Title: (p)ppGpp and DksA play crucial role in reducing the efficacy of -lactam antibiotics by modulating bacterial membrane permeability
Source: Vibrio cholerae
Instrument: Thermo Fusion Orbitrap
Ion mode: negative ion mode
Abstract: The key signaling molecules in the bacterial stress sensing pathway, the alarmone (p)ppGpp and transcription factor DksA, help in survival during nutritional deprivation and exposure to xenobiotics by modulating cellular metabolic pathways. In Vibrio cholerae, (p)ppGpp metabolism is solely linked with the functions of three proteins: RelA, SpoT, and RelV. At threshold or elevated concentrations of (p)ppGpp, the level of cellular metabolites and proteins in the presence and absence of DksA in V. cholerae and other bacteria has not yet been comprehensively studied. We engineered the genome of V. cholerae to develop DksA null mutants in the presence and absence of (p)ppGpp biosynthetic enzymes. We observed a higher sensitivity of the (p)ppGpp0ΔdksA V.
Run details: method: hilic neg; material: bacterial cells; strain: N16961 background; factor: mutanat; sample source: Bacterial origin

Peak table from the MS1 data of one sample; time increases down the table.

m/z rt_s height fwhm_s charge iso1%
152.9862 265 1.7e4 23 - -
132.0301 265 1.7e4 9 - -
229.0831 265 1.1e4 7 - -
287.1250 265 1.0e4 19 - -
292.8378 265 9.0e3 55 - -
165.0225 265 6.6e3 66 - -
153.0304 265 6.5e3 39 - -
551.1056 265 6.0e3 12 - -
130.0508 265 5.8e3 35 - -
161.0090 265 5.8e3 32 - -
710.3496 265 5.6e3 30 - -
200.1737 265 5.0e3 48 - -
201.9679 267 3.6e4 9 - -
513.1496 267 1.6e4 18 - -
394.6501 267 8.9e3 48 - -
248.0332 267 7.7e3 39 - -
349.1254 267 7.4e3 7 - -
192.9586 267 5.8e3 41 - -
155.0097 267 5.2e3 53 - -
627.2813 269 2.6e4 11 2 70
185.9939 269 2.0e4 9 - -
195.0510 269 6.4e3 28 - -
173.0819 271 3.0e4 12 - -
388.6583 271 6.9e3 39 - -
158.9390 271 5.9e3 43 - -
285.2712 271 4.9e3 34 - -
155.0712 271 4.8e3 50 - -
100.9334 271 4.7e3 16 - -
614.2735 273 4.7e4 11 2 62
135.0297 273 2.9e4 35 - -
613.2658 273 1.8e4 9 2 76
147.0450 273 1.3e4 37 - -
238.0044 273 1.1e4 43 - -
283.0784 274 4.4e4 44 - -
480.6979 274 2.1e4 21 - -
482.6953 274 1.7e4 19 - -
248.9734 274 9.2e3 192 - -
262.0489 274 7.7e3 35 - -
688.5190 274 6.8e3 23 - -
159.0662 276 2.2e4 14 - -
408.7627 276 1.7e4 18 - -
464.7238 276 1.5e4 18 - -
554.6304 276 1.4e4 19 - -
538.6564 276 1.1e4 21 - -
462.7266 276 1.0e4 21 - -
630.5607 276 9.7e3 23 - -
244.9396 276 9.5e3 12 - -
628.5632 276 9.1e3 21 - -
704.4931 276 7.5e3 23 - -
200.9497 276 7.5e3 11 - -
466.7211 276 7.4e3 18 - -
764.4491 276 7.3e3 14 - -
702.4958 276 7.1e3 18 - -
357.8544 276 6.7e3 19 - -
536.6594 276 6.4e3 18 - -
340.2034 276 6.0e3 19 - -
217.1194 276 5.5e3 16 - -
239.0667 276 4.6e3 19 - -
332.8328 278 4.8e4 21 - -
406.7653 278 3.3e4 19 - -
314.8616 278 1.9e4 21 - -
390.7913 278 1.9e4 21 - -
220.0827 278 1.7e4 37 - -
316.8587 278 1.5e4 19 - -
220.9439 278 1.5e4 19 - -
366.1044 278 1.4e4 14 - -
388.7939 278 1.3e4 19 - -
242.9260 278 1.2e4 19 - -
202.9729 278 1.2e4 19 - -
556.6278 278 1.1e4 23 - -
478.8361 278 1.1e4 16 - -
358.0144 278 9.7e3 23 - -
552.7687 278 8.8e3 14 - -
503.8823 278 8.7e3 23 - -
245.9659 278 8.0e3 16 - -
175.0247 278 7.2e3 30 - -
632.5574 278 6.9e3 12 - -
161.0090 278 6.3e3 7 - -
542.6515 278 5.6e3 14 - -
208.9347 278 5.3e3 9 - -
536.7952 278 5.3e3 7 - -
628.6987 278 4.8e3 12 - -
182.9701 280 5.1e4 19 - -
283.0686 280 4.8e4 11 - -
218.9468 280 3.9e4 19 - -
240.9289 280 2.9e4 21 - -
328.9919 280 2.8e4 14 - -
366.9477 280 2.7e4 14 - -
404.7680 280 2.5e4 21 - -
355.9480 280 2.3e4 16 - -
478.7006 280 1.5e4 19 - -
166.9961 280 1.4e4 18 - -
334.8303 280 1.3e4 19 - -
266.9318 280 1.3e4 16 - -
540.6537 280 9.5e3 18 - -
554.7662 280 9.0e3 16 - -
283.9218 280 8.3e3 19 - -
392.7887 280 7.9e3 16 - -
552.6332 280 7.7e3 19 - -
614.5864 280 7.3e3 23 - -
280.9474 280 6.7e3 19 - -
307.8531 280 6.1e3 12 - -
686.5219 280 5.9e3 18 - -
616.5839 280 5.0e3 14 - -
254.9680 280 4.9e3 37 - -
330.8355 281 5.5e4 21 - -
227.9368 281 4.1e4 23 - -
404.9036 281 1.7e4 16 - -
204.0199 281 1.7e4 37 - -
280.1039 281 1.2e4 34 - -
388.9297 281 9.9e3 12 - -
332.9922 281 9.6e3 12 - -
612.5891 281 8.3e3 21 - -
538.7922 281 8.2e3 9 - -
269.8793 281 6.7e3 18 - -
762.4514 281 6.4e3 21 - -
480.8339 281 6.3e3 7 - -
201.0769 281 5.9e3 18 - -
539.9946 281 5.5e3 11 - -
558.6253 281 5.4e3 14 - -
228.9370 281 5.1e3 14 - -
502.0387 281 5.1e3 14 - -
149.0454 283 2.3e4 25 - -
200.0564 283 1.9e4 12 - -
228.0645 283 1.9e4 44 - -
214.0488 283 1.8e4 21 - -
350.9739 283 7.4e3 14 - -
158.1266 283 5.6e3 21 - -
85.0042 283 5.4e3 52 - -
173.1182 283 5.0e3 18 - -
160.0614 285 8.7e3 12 - -
242.0519 285 8.6e3 28 - -
206.0170 285 6.2e3 34 - -
136.9967 285 5.6e3 89 - -
300.9969 287 2.4e4 11 - -
338.9528 287 1.3e4 11 - -
286.8666 287 1.1e4 11 - -
429.0206 287 8.4e3 7 - -
320.9731 287 8.3e3 14 - -
376.9087 287 7.2e3 12 - -
303.0020 287 6.0e3 12 - -
312.8694 287 5.9e3 20 - -
227.1402 287 5.8e3 23 - -
190.9519 288 5.5e4 11 - -
273.0020 288 4.6e4 7 - -
228.9079 288 3.5e4 11 - -
174.9779 288 2.6e4 12 - -
302.8405 288 2.4e4 12 - -
257.0280 288 2.2e4 9 - -
277.8610 288 2.0e4 12 - -
238.9367 288 2.0e4 11 - -
192.9489 288 1.7e4 12 - -
279.8581 288 1.6e4 14 - -
338.1095 288 1.6e4 12 - -
304.8378 288 1.6e4 14 - -
217.9709 288 1.5e4 11 - -
376.7731 288 1.5e4 14 - -
452.7030 288 1.5e4 11 - -
378.7704 288 1.4e4 16 - -
230.9051 288 1.3e4 11 - -
340.8144 288 1.3e4 14 - -
201.9969 288 1.2e4 21 - -
400.1112 288 1.1e4 16 - -
454.7004 288 1.1e4 11 - -
392.9085 288 1.1e4 16 - -
401.0259 288 1.1e4 7 - -
394.9054 288 1.0e4 12 - -
176.9750 288 9.5e3 11 - -
212.9338 288 8.7e3 12 - -
288.8638 288 8.6e3 7 - -
466.8412 288 8.0e3 11 - -
252.9524 288 7.8e3 7 - -
362.7964 288 7.7e3 16 - -
266.8819 288 7.7e3 9 - -
143.0348 288 7.5e3 35 - -
216.9446 288 7.4e3 20 - -
360.7992 288 7.2e3 11 - -
297.0829 288 7.0e3 11 - -
235.9187 288 7.0e3 16 - -
241.8843 288 5.0e3 9 - -
318.9760 290 2.7e4 16 - -
356.0172 290 2.3e4 27 - -
380.0617 290 1.5e4 25 - -
338.8172 290 1.2e4 12 - -
264.8846 290 1.0e4 16 - -
528.6331 290 1.0e4 12 - -
436.7290 290 9.3e3 16 - -
450.7058 290 9.1e3 14 - -
526.6356 290 9.0e3 25 - -
510.6617 290 6.6e3 25 - -
524.6383 290 6.0e3 16 - -
512.6588 290 5.7e3 20 - -
584.5944 290 4.7e3 7 - -
673.4107 292 1.7e4 16 - -
366.0459 292 1.3e4 27 - -
468.8384 292 1.0e4 11 - -
380.7677 292 8.2e3 20 - -
429.9498 292 7.3e3 25 - -
438.7262 292 5.6e3 18 - -
601.1532 294 3.5e4 12 1 23
187.0724 294 3.1e4 7 - -
467.9236 294 1.7e4 25 - -
465.9264 294 1.3e4 27 - -
345.0803 294 1.1e4 12 - -
505.8796 294 9.1e3 21 - -
541.8564 294 7.0e3 23 - -
469.9209 294 6.3e3 23 - -
579.8123 294 6.2e3 14 - -
689.7217 294 5.5e3 7 - -
340.0432 294 5.0e3 7 - -
96.9696 296 4.3e4 67 - -
220.9710 296 3.8e4 34 - -
162.8422 296 3.2e4 23 - -
391.9940 296 2.3e4 14 - -
480.5622 296 2.2e4 32 - -
484.5568 296 1.8e4 34 - -
222.9681 296 1.6e4 36 - -
393.9910 296 1.6e4 27 - -
189.0405 296 1.5e4 9 - -
390.6551 296 1.4e4 23 - -
96.9219 296 1.3e4 32 - -
363.1200 296 1.2e4 9 - -
486.5541 296 9.1e3 36 - -
708.3519 296 8.1e3 30 - -
93.0344 296 6.3e3 57 - -
151.0399 296 5.8e3 114 - -
539.8591 296 4.7e3 9 - -
147.0298 297 7.5e3 23 - -
175.0611 297 6.4e3 55 - -
226.9964 297 6.2e3 9 - -
388.6581 297 5.6e3 27 - -
173.0042 297 5.6e3 34 - -
208.9347 299 8.8e3 21 - -
178.9429 299 5.8e3 94 - -
99.0450 299 5.6e3 45 - -
482.5594 301 2.5e4 32 - -
538.5207 301 8.6e3 37 - -
692.3783 301 8.1e3 36 - -
672.4105 301 7.1e3 23 - -
612.4542 301 7.1e3 27 - -
762.3169 301 6.8e3 13 - -
179.8418 301 5.8e3 39 - -
298.7520 301 5.5e3 32 - -
972.1357 301 5.4e3 12 - -
188.9717 303 7.7e3 69 - -
213.8799 303 7.0e3 25 - -
372.6897 303 6.4e3 57 - -
299.8664 303 4.6e3 21 - -
719.4875 304 3.9e4 14 1 47
259.8164 304 2.8e4 23 - -
745.5033 304 2.0e4 13 1 39
690.3808 304 1.8e4 23 - -
717.4719 304 1.3e4 25 - -
230.0671 304 1.1e4 11 - -
688.3838 304 1.0e4 32 - -
632.4220 304 1.0e4 23 - -
674.4097 304 7.3e3 36 - -
263.8896 304 6.9e3 29 - -
221.8425 304 6.8e3 20 - -
386.6664 304 6.3e3 59 - -
544.5129 304 6.0e3 25 - -
634.4193 304 5.9e3 36 - -
766.3112 304 5.3e3 9 - -
121.0390 304 5.3e3 14 - -
558.4895 306 1.3e4 23 - -
554.4948 306 1.1e4 41 - -
394.6500 306 1.0e4 30 - -
382.1390 306 8.8e3 7 - -
478.5650 306 7.7e3 37 - -
988.1088 306 7.2e3 29 - -
560.4869 306 6.9e3 25 - -
202.9605 306 6.5e3 37 - -
104.9537 306 6.3e3 39 - -
628.4278 306 5.7e3 20 - -
990.1057 306 5.6e3 23 - -
256.8221 306 5.1e3 18 - -
164.8393 308 3.1e4 23 - -
408.6268 308 2.7e4 34 - -
466.5852 308 1.6e4 27 - -
160.8435 308 1.5e4 32 - -
166.8349 308 1.4e4 20 - -
106.0409 308 1.2e4 123 - -
166.8331 308 7.2e3 52 - -
159.8450 308 5.6e3 23 - -
144.8695 308 5.3e3 13 - -
489.6615 308 5.1e3 9 - -
686.4769 308 4.6e3 13 - -
127.0399 310 3.3e4 9 - -
217.1194 310 2.4e4 14 - -
171.0298 310 2.0e4 7 - -
146.0457 310 1.8e4 25 - -
208.9859 310 1.1e4 7 - -
221.0223 310 1.1e4 11 - -
154.8686 310 7.4e3 78 - -
857.4806 310 5.7e3 11 - -
670.5918 310 5.7e3 7 - -
153.8685 312 5.5e4 53 - -
155.8655 312 3.9e4 46 - -
258.9782 312 2.6e4 9 - -
372.8640 312 1.9e4 11 - -
522.7267 312 1.3e4 9 - -
356.8901 312 1.1e4 9 - -
354.8928 312 1.1e4 9 - -
260.9754 312 1.0e4 9 - -
227.1402 312 1.0e4 11 - -
284.9710 312 9.5e3 11 - -
448.7940 312 8.9e3 7 - -
430.8226 312 8.4e3 9 - -
504.7556 312 7.7e3 9 - -
219.8455 312 7.1e3 27 - -
157.8625 312 7.1e3 45 - -
428.8254 312 6.8e3 9 - -
145.0505 313 4.9e4 13 - -
296.9342 313 4.8e4 11 - -
370.8668 313 2.9e4 11 - -
298.9314 313 1.9e4 11 - -
204.0336 313 1.8e4 13 - -
446.7966 313 1.6e4 11 - -
247.0405 313 1.4e4 23 - -
444.7994 313 1.4e4 11 - -
207.0275 313 1.4e4 9 - -
280.9602 313 1.3e4 11 - -
520.7292 313 1.1e4 9 - -
596.6595 313 8.7e3 7 - -
300.7491 313 7.2e3 39 - -
177.8447 313 7.0e3 30 - -
518.7321 313 6.9e3 11 - -
594.6621 313 6.6e3 9 - -
156.8657 313 6.5e3 32 - -
179.0115 313 5.9e3 7 - -
246.0469 313 5.5e3 12 - -
412.6216 313 5.3e3 27 - -
338.6890 313 5.3e3 34 - -
74.0326 313 5.2e3 20 - -
282.9575 313 5.1e3 7 - -
580.6853 313 5.0e3 7 - -
986.1112 313 5.0e3 27 - -
347.0766 313 4.9e3 11 - -
258.1461 315 6.4e3 9 - -
92.0252 315 6.4e3 112 - -
124.0014 315 5.6e3 59 - -
512.6590 315 4.7e3 9 - -
221.9764 317 9.2e3 18 - -
273.0020 317 9.1e3 9 - -
436.7290 317 6.5e3 12 - -
127.0147 317 5.1e3 30 - -
169.0869 317 4.8e3 43 - -
387.2755 317 4.7e3 18 - -
201.8020 319 2.7e4 25 - -
158.8466 319 2.0e4 32 - -
193.8156 319 1.4e4 23 - -
614.4511 319 1.2e4 32 - -
261.8926 319 1.1e4 39 - -
704.3574 319 9.9e3 37 - -
686.3871 319 8.1e3 30 - -
209.0667 319 8.0e3 21 - -
221.8525 319 7.1e3 23 - -
764.3139 319 6.9e3 25 - -
170.9111 319 6.3e3 57 - -
438.7264 319 5.6e3 9 - -
358.1986 321 4.4e4 11 1 13
314.7310 321 1.2e4 64 - -
219.8554 321 6.3e3 41 - -
272.8744 321 6.2e3 50 - -
925.4906 322 3.7e4 18 - -
232.9755 322 2.8e4 62 - -
91.0035 322 2.5e4 112 - -
127.0399 322 2.4e4 9 - -
299.0111 322 2.3e4 11 - -
253.0931 322 7.7e3 14 - -
372.9438 322 7.6e3 11 - -
310.9943 322 6.6e3 50 - -
390.6612 322 6.4e3 41 - -
218.9598 322 4.9e3 53 - -
977.4965 324 1.4e4 19 2 100
140.9860 324 9.2e3 176 - -
191.0561 324 7.0e3 30 - -
244.0675 324 6.9e3 11 - -
943.9665 324 6.5e3 11 - -
165.0223 324 4.7e3 25 - -
237.0916 326 3.1e4 9 - -
131.0348 326 3.1e4 14 - -
513.6656 326 2.9e4 11 2 51
514.6735 326 2.4e4 14 2 48
477.1728 326 2.0e4 11 - -
923.5021 326 2.0e4 16 2 58
168.9141 326 9.6e3 59 - -
297.0830 326 8.3e3 11 - -
112.0232 326 5.4e3 37 - -
987.4801 326 4.7e3 12 - -
499.6499 328 5.0e4 16 2 49
500.6580 328 4.5e4 12 2 50
295.0672 328 3.9e4 9 - -
212.9808 328 3.0e4 9 - -
172.9622 328 2.5e4 7 - -
190.9332 328 2.2e4 7 - -
268.9707 328 2.1e4 7 - -
275.8453 328 1.8e4 7 - -
262.8690 328 1.6e4 7 - -
218.0670 328 1.6e4 7 - -
